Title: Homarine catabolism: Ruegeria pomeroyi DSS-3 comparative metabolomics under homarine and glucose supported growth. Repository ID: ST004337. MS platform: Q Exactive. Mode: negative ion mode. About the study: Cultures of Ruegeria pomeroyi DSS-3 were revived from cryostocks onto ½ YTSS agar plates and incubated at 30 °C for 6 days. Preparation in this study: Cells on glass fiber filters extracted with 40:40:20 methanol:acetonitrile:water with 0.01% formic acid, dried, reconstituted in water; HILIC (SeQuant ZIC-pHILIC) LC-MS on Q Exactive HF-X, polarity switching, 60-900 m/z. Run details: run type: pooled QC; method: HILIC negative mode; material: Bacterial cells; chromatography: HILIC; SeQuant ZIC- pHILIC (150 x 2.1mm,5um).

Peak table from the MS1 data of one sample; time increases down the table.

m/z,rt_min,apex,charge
112.0140,9.54,8.6e4,-
133.0396,9.54,8.4e4,-
190.0727,9.54,8.3e4,-
140.0455,9.54,7.9e4,-
96.9588,9.54,7.8e4,-
126.0297,9.54,7.2e4,-
225.0889,9.54,7.0e4,-
119.0239,9.54,7.0e4,-
123.0188,9.54,6.8e4,-
151.0615,9.54,6.7e4,-
150.0299,9.54,6.4e4,-
210.0780,9.54,6.2e4,-
188.0568,9.54,5.9e4,-
186.0432,9.54,5.8e4,-
110.0235,9.54,5.6e4,-
94.0034,9.54,5.6e4,-
162.0776,9.54,5.4e4,-
228.0884,9.54,4.7e4,-
227.1784,9.54,4.6e4,-
104.0241,9.54,4.5e4,-
98.0348,9.54,4.4e4,-
227.0697,9.54,4.2e4,-
87.0187,9.54,4.2e4,-
204.0886,9.54,4.0e4,-
205.0729,9.54,3.8e4,-
166.0614,9.54,3.6e4,-
311.1693,9.54,3.5e4,-
94.0285,9.54,3.4e4,-
129.0294,9.54,3.3e4,-
160.0619,9.56,4.4e4,-
784.1493,9.57,4.4e4,-
406.9017,9.57,3.9e4,-
258.9209,9.60,1.8e5,-
180.0657,9.60,3.9e4,-
197.8073,9.63,1.4e5,-
276.9314,9.65,9.1e4,-
259.9207,9.65,3.7e4,-
227.2013,9.65,3.6e4,-
289.1042,9.68,1.0e5,-
62.9841,9.68,4.1e4,-
96.9209,9.69,1.4e5,-
248.0536,9.69,1.4e5,-
197.0506,9.69,1.2e5,-
196.0642,9.69,8.3e4,-
364.8892,9.69,6.5e4,-
61.0163,9.69,4.6e4,-
268.9012,9.69,3.8e4,-
253.0000,9.71,1.5e5,-
217.0356,9.71,7.7e4,-
98.9727,9.71,7.4e4,-
125.9452,9.71,4.8e4,-
128.0342,9.72,1.6e5,-
115.0865,9.72,8.1e4,-
179.0560,9.72,3.4e4,-
195.0535,9.74,3.4e5,-
254.9973,9.74,1.3e5,-
74.9389,9.74,1.1e5,-
203.1031,9.74,8.1e4,-
287.9114,9.74,7.7e4,-
160.0738,9.74,6.8e4,-
139.0502,9.74,5.9e4,-
252.9414,9.74,5.9e4,-
135.0552,9.74,3.8e4,-
138.0298,9.74,3.7e4,-
110.8978,9.75,6.0e4,-
233.9238,9.75,4.1e4,-
227.1746,9.75,3.5e4,-
128.8995,9.77,4.4e4,-
247.0603,9.77,4.2e4,-
112.9980,9.79,1.5e5,-
277.0862,9.79,1.2e5,-
198.9536,9.79,9.9e4,-
84.9894,9.79,5.8e4,-
121.0432,9.79,4.4e4,-
172.0701,9.79,3.6e4,-
122.0348,9.80,1.3e5,-
154.0169,9.80,6.2e4,-
174.0776,9.80,3.7e4,-
174.0665,9.80,3.6e4,-
99.9689,9.82,4.6e4,-
114.9191,9.82,3.6e4,-
248.9794,9.82,3.6e4,-
140.9748,9.83,1.5e5,-
136.8620,9.83,1.2e5,-
214.0801,9.83,4.7e4,-
123.9481,9.83,4.7e4,-
301.9826,9.83,4.1e4,-
68.9945,9.85,7.5e4,-
61.0141,9.86,3.4e4,-
87.9713,9.88,1.1e5,-
217.0293,9.91,9.9e4,-
215.0322,9.93,2.6e5,-
195.9754,9.93,1.2e5,-
197.9725,9.93,7.1e4,-
135.0552,9.93,3.4e4,-
142.9718,9.94,1.6e5,-
110.9248,9.94,1.4e5,-
89.9684,9.94,8.2e4,-
61.0168,9.94,5.2e4,-
112.9219,9.96,1.1e5,-
213.0886,9.96,3.3e4,-
193.9784,9.97,8.8e4,-
250.0487,9.97,4.2e4,-
303.9794,9.97,3.5e4,-
144.9689,9.99,6.0e4,-
118.0214,9.99,3.6e4,-
108.9007,10.00,8.4e4,-
76.9867,10.00,3.6e4,-
146.8657,10.02,1.4e5,-
131.0353,10.04,2.1e5,-
122.0348,10.04,1.7e5,-
125.0345,10.04,1.1e5,-
123.0552,10.04,1.1e5,-
67.0289,10.04,4.4e4,-
61.0135,10.04,3.4e4,-
139.0502,10.04,3.3e4,-
126.9024,10.05,5.3e4,-
149.0445,10.07,3.1e5,-
97.9718,10.07,8.9e4,-
207.0293,10.07,6.6e4,-
148.8628,10.08,5.0e4,-
332.9157,10.10,2.5e5,-
329.9224,10.10,1.5e5,-
92.9586,10.10,7.8e4,-
152.8826,10.10,6.2e4,-
257.9245,10.10,6.2e4,-
94.9558,10.10,3.3e4,-
134.8825,10.11,1.7e5,-
144.8686,10.11,1.5e5,-
197.8073,10.11,4.4e4,-
178.0613,10.11,3.3e4,-
110.0235,10.11,3.3e4,-
128.9980,10.13,3.0e5,-
225.0256,10.13,2.4e5,-
223.0284,10.13,2.2e5,-
74.9924,10.13,1.0e5,-
68.9945,10.13,9.6e4,-
287.9114,10.13,5.6e4,-
329.1526,10.13,4.2e4,-
210.8419,10.13,3.4e4,-
330.1655,10.13,3.4e4,-
142.0499,10.15,3.3e5,-
209.9336,10.15,2.4e5,-
116.0705,10.15,1.6e5,-
328.1681,10.15,8.2e4,-
227.0224,10.15,8.0e4,-
211.9307,10.15,7.8e4,-
317.0587,10.15,6.2e4,-
227.1694,10.15,4.6e4,-
230.9036,10.15,4.0e4,-
132.9922,10.15,3.6e4,-
157.0097,10.16,3.3e5,-
201.0000,10.16,1.7e5,-
277.0928,10.16,1.1e5,-
182.9293,10.16,9.9e4,-
218.0070,10.16,6.9e4,-
74.9606,10.16,6.8e4,-
150.8856,10.16,6.2e4,-
184.9264,10.16,5.5e4,-
319.0556,10.16,5.0e4,-
100.0027,10.16,3.5e4,-
162.8415,10.16,3.3e4,-
170.8323,10.18,1.9e5,-
173.8278,10.18,8.3e4,-
93.0133,10.18,5.3e4,-
174.8278,10.18,5.2e4,-
212.9279,10.18,5.1e4,-
171.8306,10.19,2.9e5,-
168.8354,10.19,1.3e5,-
172.8293,10.19,1.3e5,-
171.1382,10.19,4.9e4,-
98.9478,10.21,2.7e5,-
199.0042,10.21,7.2e4,-
171.1018,10.21,4.1e4,-
230.1043,10.22,4.2e4,-
94.0285,10.22,4.1e4,-
174.0664,10.22,3.8e4,-
68.0129,10.24,3.0e5,-
134.0348,10.24,1.9e5,-
120.0555,10.24,1.9e5,-
122.0348,10.24,1.7e5,-
131.0353,10.24,1.6e5,-
118.0399,10.24,1.5e5,-
95.0238,10.24,1.4e5,-
138.0662,10.24,1.2e5,-
284.2676,10.24,1.1e5,-
146.0714,10.24,9.8e4,-
100.9448,10.24,9.3e4,-
157.0357,10.24,8.7e4,-
144.0557,10.24,7.9e4,-
69.0081,10.24,7.4e4,-
190.0727,10.24,6.4e4,-
134.0713,10.24,5.9e4,-
160.0507,10.24,5.9e4,-
97.0031,10.24,5.6e4,-
135.0553,10.24,5.3e4,-
165.0773,10.24,4.8e4,-
182.0426,10.24,4.5e4,-
166.0613,10.24,4.4e4,-
157.0861,10.24,4.3e4,-
